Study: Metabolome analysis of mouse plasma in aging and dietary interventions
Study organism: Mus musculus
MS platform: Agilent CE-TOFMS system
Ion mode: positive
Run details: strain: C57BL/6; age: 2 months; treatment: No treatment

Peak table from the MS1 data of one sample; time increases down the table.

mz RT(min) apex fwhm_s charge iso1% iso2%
68.020 51.67 4.0e3 6 - - -
67.266 51.67 2.9e3 7 - - -
68.997 51.68 5.6e3 51 - - -
97.171 51.68 5.4e3 73 - - -
65.968 51.69 9.2e3 5 - - -
425.213 51.69 6.7e3 21 - - -
377.330 51.69 3.1e3 15 - - -
107.073 51.71 3.6e3 14 - - -
66.230 51.74 8.5e3 9 - - -
135.027 51.74 3.4e3 13 - - -
83.150 51.74 2.8e3 27 - - -
66.813 51.76 3.7e3 5 - - -
165.014 51.77 2.8e3 30 - - -
65.939 51.78 9.8e3 5 - - -
67.026 51.79 3.3e3 6 - - -
297.245 51.79 3.0e3 15 - - -
65.883 51.80 1.1e4 3 - - -
64.980 51.80 2.8e3 4 - - -
66.512 51.84 5.2e3 8 - - -
55.037 51.86 1.0e4 9 - - -
66.404 51.86 5.9e3 3 - - -
66.024 51.88 8.9e3 7 - - -
68.016 51.88 4.0e3 7 - - -
116.996 51.89 5.6e3 20 - - -
93.091 51.89 5.2e3 88 - - -
165.059 51.91 5.5e3 6 - - -
64.975 51.91 2.6e3 9 - - -
68.072 51.91 2.5e3 6 - - -
84.961 51.93 3.3e3 95 - - -
107.072 51.95 3.6e3 6 - - -
93.050 51.96 5.2e3 119 - - -
93.088 51.97 4.2e3 9 - - -
68.023 51.97 4.1e3 9 - - -
64.019 51.97 2.8e3 5 - - -
182.033 51.98 3.6e3 167 - - -
66.978 52.00 3.3e3 5 - - -
67.261 52.05 2.8e3 6 - - -
66.691 52.06 4.3e3 9 - - -
55.037 52.07 1.0e4 12 - - -
66.625 52.07 4.5e3 7 - - -
135.027 52.08 3.3e3 7 - - -
116.996 52.09 5.3e3 10 - - -
297.245 52.09 2.6e3 7 - - -
162.995 52.10 4.2e3 11 - - -
87.080 52.11 2.9e3 37 - - -
67.243 52.17 2.9e3 7 - - -
107.072 52.18 3.8e3 3 - - -
135.023 52.23 3.2e3 12 - - -
116.986 52.25 4.6e3 9 - - -
66.625 52.26 4.6e3 5 - - -
197.224 52.26 2.6e3 14 - - -
135.027 52.30 3.0e3 13 - - -
65.996 52.34 8.9e3 7 - - -
66.578 52.34 4.9e3 9 - - -
164.985 52.34 2.7e3 31 - - -
67.238 52.35 3.0e3 8 - - -
162.991 52.36 4.6e3 39 - - -
66.615 52.36 4.6e3 5 - - -
377.323 52.36 2.8e3 4 - - -
116.996 52.37 5.6e3 5 - - -
93.092 52.37 4.6e3 25 - - -
369.296 52.37 4.2e3 5 - - -
68.021 52.38 4.0e3 5 - - -
66.898 52.40 3.5e3 9 - - -
67.257 52.41 2.8e3 6 - - -
425.213 52.44 7.1e3 49 - - -
297.245 52.44 2.7e3 6 - - -
66.409 52.46 5.6e3 6 - - -
66.296 52.47 6.8e3 8 - - -
66.672 52.47 4.4e3 5 - - -
64.017 52.47 3.3e3 29 - - -
425.220 52.49 6.4e3 5 - - -
116.986 52.49 5.0e3 15 - - -
68.022 52.49 4.1e3 14 - - -
153.031 52.50 7.2e3 83 - - -
117.006 52.51 2.6e3 7 - - -
66.521 52.55 5.1e3 7 - - -
68.067 52.57 2.6e3 7 - - -
425.220 52.58 6.4e3 11 - - -
66.719 52.58 4.1e3 7 - - -
93.089 52.59 4.8e3 7 - - -
164.984 52.60 2.7e3 26 - - -
377.330 52.61 3.4e3 99 - - -
116.996 52.63 4.6e3 7 - - -
66.884 52.63 3.5e3 9 - - -
66.268 52.65 7.3e3 6 - - -
66.451 52.65 5.6e3 6 - - -
64.016 52.67 3.0e3 13 - - -
87.081 52.68 2.6e3 21 - - -
66.286 52.70 7.3e3 6 - - -
107.073 52.70 4.1e3 13 - - -
68.998 52.71 5.7e3 108 - - -
67.356 52.71 2.6e3 5 - - -
66.625 52.73 4.6e3 8 - - -
97.211 52.73 2.6e3 4 - - -
66.710 52.74 4.4e3 7 - - -
67.026 52.75 3.2e3 5 - - -
165.063 52.76 5.7e3 56 - - -
66.540 52.76 5.1e3 9 - - -
425.213 52.77 6.4e3 3 - - -
457.353 52.77 3.1e3 86 - - -
84.961 52.79 3.0e3 69 - - -
162.995 52.80 3.9e3 11 - - -
425.220 52.83 6.9e3 19 - - -
66.672 52.83 4.4e3 6 - - -
64.019 52.84 2.9e3 5 - - -
66.230 52.85 8.4e3 23 - - -
107.073 52.85 3.5e3 7 - - -
66.394 52.89 6.2e3 10 - - -
68.021 52.89 4.5e3 10 - - -
97.203 52.89 2.5e3 16 - - -
97.171 52.90 5.8e3 70 - - -
83.149 52.90 2.8e3 9 - - -
66.757 52.93 4.1e3 10 - - -
135.027 52.97 3.6e3 57 - - -
68.022 52.98 4.0e3 7 - - -
135.023 52.98 3.4e3 9 - - -
93.051 52.99 4.9e3 41 - - -
107.073 52.99 3.7e3 3 - - -
162.991 53.00 4.4e3 19 - - -
107.073 53.08 3.7e3 21 - - -
67.021 53.08 3.3e3 7 - - -
68.068 53.10 2.6e3 5 - - -
297.239 53.14 2.8e3 32 - - -
116.986 53.16 5.1e3 6 - - -
66.757 53.16 3.9e3 6 - - -
64.980 53.16 2.7e3 7 - - -
107.069 53.18 3.7e3 10 - - -
66.024 53.19 9.0e3 8 - - -
164.985 53.23 3.2e3 32 - - -
165.014 53.23 2.6e3 32 - - -
66.733 53.24 4.0e3 6 - - -
66.230 53.25 8.3e3 15 - - -
66.277 53.27 7.4e3 7 - - -
116.991 53.28 5.7e3 6 - - -
67.012 53.30 3.3e3 5 - - -
425.219 53.34 6.8e3 4 - - -
68.023 53.35 4.3e3 17 - - -
297.239 53.37 2.6e3 11 - - -
116.996 53.40 5.4e3 7 - - -
66.936 53.40 3.3e3 8 - - -
107.069 53.45 4.2e3 21 - - -
66.780 53.45 3.8e3 5 - - -
67.021 53.49 3.4e3 7 - - -
66.465 53.51 5.4e3 8 - - -
66.874 53.51 3.4e3 7 - - -
83.149 53.51 2.7e3 17 - - -
67.361 53.54 2.7e3 14 - - -
64.017 53.58 3.3e3 49 - - -
385.291 53.63 2.6e3 22 1 24 -
55.037 53.64 1.0e4 7 - - -
135.023 53.64 3.1e3 12 - - -
67.238 53.64 2.8e3 8 - - -
66.809 53.66 3.8e3 5 - - -
68.020 53.69 4.2e3 15 - - -
425.220 53.70 6.6e3 9 - - -
67.021 53.70 3.4e3 7 - - -
297.239 53.70 2.7e3 7 - - -
66.616 53.73 4.9e3 4 - - -
162.995 53.73 4.6e3 10 1 20 -
66.024 53.76 8.7e3 3 - - -
97.172 53.77 4.1e3 12 - - -
66.870 53.78 3.5e3 6 - - -
197.229 53.78 2.6e3 48 - - -
297.245 53.78 2.6e3 10 - - -
93.050 53.79 4.8e3 24 - - -
107.073 53.79 3.8e3 10 - - -
55.037 53.80 1.1e4 3 - - -
107.069 53.80 4.3e3 17 - - -
66.230 53.85 8.8e3 13 - - -
66.874 53.85 3.7e3 7 - - -
68.072 53.86 2.8e3 5 - - -
93.054 53.88 4.3e3 4 - - -
153.031 53.91 7.5e3 63 - - -
83.149 53.91 2.8e3 15 - - -
66.992 53.93 3.1e3 6 - - -
66.479 53.95 5.5e3 5 - - -
67.314 53.95 2.7e3 9 - - -
66.277 53.96 7.5e3 6 - - -
64.016 53.97 3.1e3 18 - - -
385.291 53.98 2.6e3 16 - - -
55.037 54.03 1.1e4 8 - - -
66.888 54.05 3.5e3 6 - - -
67.021 54.05 3.2e3 5 - - -
84.962 54.05 3.1e3 36 - - -
164.984 54.06 2.6e3 61 - - -
135.027 54.07 3.3e3 25 - - -
68.021 54.08 4.1e3 29 - - -
165.014 54.09 2.6e3 61 - - -
135.023 54.10 3.2e3 7 - - -
97.170 54.11 5.2e3 10 - - -
66.601 54.11 4.6e3 7 - - -
83.150 54.11 3.2e3 9 - - -
267.228 54.13 2.6e3 15 - - -
66.870 54.14 3.7e3 5 - - -
66.935 54.14 3.4e3 9 - - -
377.330 54.14 3.2e3 53 - - -
147.041 54.14 3.0e3 72 - - -
66.399 54.15 6.0e3 7 - - -
116.991 54.20 5.3e3 5 - - -
